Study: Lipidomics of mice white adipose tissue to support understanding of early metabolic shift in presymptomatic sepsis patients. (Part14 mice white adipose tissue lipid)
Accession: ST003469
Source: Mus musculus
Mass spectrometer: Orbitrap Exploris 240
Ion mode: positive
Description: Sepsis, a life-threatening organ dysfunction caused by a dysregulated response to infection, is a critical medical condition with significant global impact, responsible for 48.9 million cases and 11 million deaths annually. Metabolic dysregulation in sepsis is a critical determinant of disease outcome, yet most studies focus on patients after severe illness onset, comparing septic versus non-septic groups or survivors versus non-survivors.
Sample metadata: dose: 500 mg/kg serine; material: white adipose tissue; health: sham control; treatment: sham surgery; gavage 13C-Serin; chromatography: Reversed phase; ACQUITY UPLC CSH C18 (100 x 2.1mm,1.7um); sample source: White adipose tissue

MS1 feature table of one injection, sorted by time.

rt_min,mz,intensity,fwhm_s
3.58,553.160,5.3e5,5
3.58,489.056,3.8e5,5
3.58,283.030,3.7e5,5
3.58,658.227,3.7e5,8
3.59,631.195,1.1e6,12
3.59,688.198,8.4e5,5
3.59,853.231,8.3e5,4
3.59,552.160,7.7e5,5
3.59,838.179,6.3e5,5
3.59,839.178,5.9e5,4
3.59,248.059,5.4e5,4
3.59,282.052,4.4e5,5
3.59,225.061,4.4e5,5
3.61,478.178,5.3e6,3
3.61,355.070,4.9e6,4
3.61,499.107,1.1e6,3
3.61,483.134,5.3e5,3
3.61,374.099,4.3e5,4
3.61,501.106,4.1e5,3
3.63,362.298,6.2e6,4
3.65,688.162,2.1e6,6
3.65,716.193,6.0e5,3
3.65,806.244,3.9e5,3
3.69,532.391,6.1e6,3
3.69,476.329,1.6e6,3
3.69,459.303,1.5e6,3
3.69,504.360,9.5e5,3
3.69,745.154,5.7e5,4
3.70,763.182,1.2e6,5
3.71,540.426,4.2e6,4
3.72,717.230,3.7e6,6
3.73,747.260,5.7e6,6
3.73,268.978,4.5e6,7
3.73,729.225,4.2e6,6
3.73,298.082,4.1e6,4
3.73,227.022,3.7e6,4
3.74,519.139,5.5e6,5
3.74,520.139,4.5e6,4
3.74,225.060,4.0e6,4
3.74,651.146,3.4e6,4
3.74,300.061,3.1e6,5
3.74,248.059,2.6e6,6
3.75,743.240,4.5e6,5
3.75,224.063,4.2e6,5
3.75,299.079,3.4e6,5
3.75,281.051,3.2e6,5
3.75,227.449,2.5e6,7
3.78,716.229,5.7e6,6
3.79,762.179,2.4e6,11
3.80,521.118,5.4e6,4
3.80,656.226,3.7e6,4
3.80,649.124,2.0e6,3
3.81,633.151,4.0e6,3
3.81,670.241,1.8e6,5
3.81,388.394,1.4e6,52
3.82,554.176,1.3e6,24
3.83,852.231,7.3e5,3
3.83,853.231,7.1e5,3
3.83,672.241,6.2e5,7
3.84,240.096,9.2e5,54
3.84,502.498,5.6e5,3
3.85,354.409,3.8e6,5
3.85,613.166,6.0e5,5
3.86,612.165,7.6e5,5
3.87,748.239,5.2e5,3
3.87,840.158,5.0e5,4
3.88,669.153,2.0e6,3
3.88,709.144,1.0e6,3
3.88,734.223,8.6e5,3
3.88,747.236,6.3e5,3
3.88,761.264,6.0e5,3
3.88,762.254,4.7e5,3
3.88,492.193,4.1e5,4
3.88,776.232,3.7e5,18
3.92,675.676,5.1e6,3
3.92,734.243,4.5e5,5
3.93,360.324,8.8e5,5
3.93,321.315,4.1e5,2
3.94,582.171,6.7e5,4
3.95,744.224,2.3e6,5
3.95,716.193,1.4e6,4
3.95,653.124,5.4e5,8
3.97,410.318,5.4e6,5
3.97,432.300,2.1e6,5
3.99,409.310,1.3e6,5
3.99,448.274,7.0e5,5
4.00,613.165,5.9e5,5
4.00,468.371,4.0e5,3
4.02,780.190,1.4e6,3
4.02,836.253,1.3e6,4
4.02,808.223,6.2e5,4
4.02,785.146,4.6e5,3
4.03,764.181,7.5e5,8
4.03,840.159,6.1e5,4
4.03,730.210,4.2e5,9
4.03,596.159,3.8e5,3
4.04,760.254,5.3e6,5
4.04,746.239,4.0e6,5
4.04,725.121,1.5e6,5
4.04,805.120,7.3e5,4
4.04,597.114,7.2e5,3
4.04,896.219,5.4e5,4
4.04,864.194,5.2e5,4
4.04,868.189,4.6e5,4
4.04,878.210,4.1e5,5
4.04,586.439,3.9e5,4
4.05,709.147,3.6e6,5
4.05,726.121,1.3e6,4
4.05,850.179,7.1e5,5
4.05,579.105,3.9e5,7
4.06,658.226,4.8e5,10
4.07,908.293,7.4e5,5
4.07,398.399,7.1e5,4
4.08,852.230,4.7e6,5
4.08,538.181,2.8e6,5
4.08,598.147,1.4e6,6
4.08,600.147,6.1e5,9
4.08,447.099,4.9e5,10
4.08,492.405,4.1e5,11
4.09,419.316,5.7e5,9
4.09,664.286,4.9e5,4
4.09,880.261,3.8e5,4
4.10,684.202,5.5e5,3
4.10,431.068,5.0e5,5
4.11,730.245,6.2e6,6
4.11,706.211,5.7e6,5
4.11,505.086,4.7e6,4
4.11,685.186,3.0e6,5
4.11,723.143,2.3e6,5
4.11,577.127,2.2e6,4
4.11,707.169,2.1e6,5
4.11,759.276,2.0e6,5
4.11,489.055,1.7e6,4
4.11,708.169,1.6e6,4
4.11,312.326,1.2e6,5
4.11,746.261,1.1e6,3
4.11,612.165,9.3e5,11
4.11,727.143,4.4e5,6
4.11,297.279,4.3e5,3
4.11,239.103,4.3e5,19
4.11,729.225,4.2e5,4
4.13,445.120,3.2e6,6
4.13,637.184,5.1e5,3
4.14,716.228,8.0e5,4
4.14,764.169,6.7e5,3
4.14,634.151,4.8e5,12
4.14,357.067,3.8e5,7
4.15,638.271,5.6e6,4
4.15,299.062,4.5e6,5
4.15,597.173,2.1e6,4
4.15,601.180,1.1e6,4
4.15,602.179,7.2e5,4
4.15,223.067,5.9e5,3
4.15,601.149,4.2e5,6
4.15,430.089,4.0e5,11
4.16,503.107,5.4e6,4
4.16,617.153,2.2e6,5
4.16,203.086,1.7e6,5
4.16,536.165,1.4e6,4
4.16,628.249,1.4e6,3
4.16,610.239,1.3e6,3
4.16,209.102,1.3e6,4
4.16,623.235,1.1e6,4
4.16,281.053,1.1e6,4
4.16,579.198,1.1e6,4
4.16,415.037,7.7e5,5
4.16,766.158,6.1e5,5
4.16,652.285,5.5e5,5
4.16,622.237,5.1e5,4
4.16,227.451,4.6e5,5
4.16,635.148,4.4e5,7
4.16,283.031,4.3e5,4
4.16,282.905,4.0e5,31
4.16,778.914,3.9e5,7
4.17,593.158,2.5e6,6
4.17,416.038,3.9e5,5
4.17,603.175,3.9e5,5
4.18,1006.766,2.2e6,4
4.18,633.150,7.3e5,11
4.18,595.160,5.0e5,4
4.19,822.147,4.9e6,4
4.19,336.260,9.8e5,3
4.19,850.178,8.9e5,3
4.19,649.124,7.5e5,7
4.19,732.187,6.0e5,3
4.20,656.225,1.8e6,7
4.22,538.447,4.5e5,4
4.24,852.230,2.9e6,6
4.24,778.210,7.5e5,5
4.24,653.124,6.0e5,5
4.24,431.068,4.8e5,5
4.26,667.177,5.1e6,5
4.26,685.187,5.0e6,5
4.26,758.276,3.2e6,5
4.26,723.143,2.2e6,4
4.26,744.261,2.0e6,5
4.26,707.169,2.0e6,4
4.26,595.136,1.1e6,5
4.27,730.245,6.4e6,5
4.27,505.087,2.1e6,5
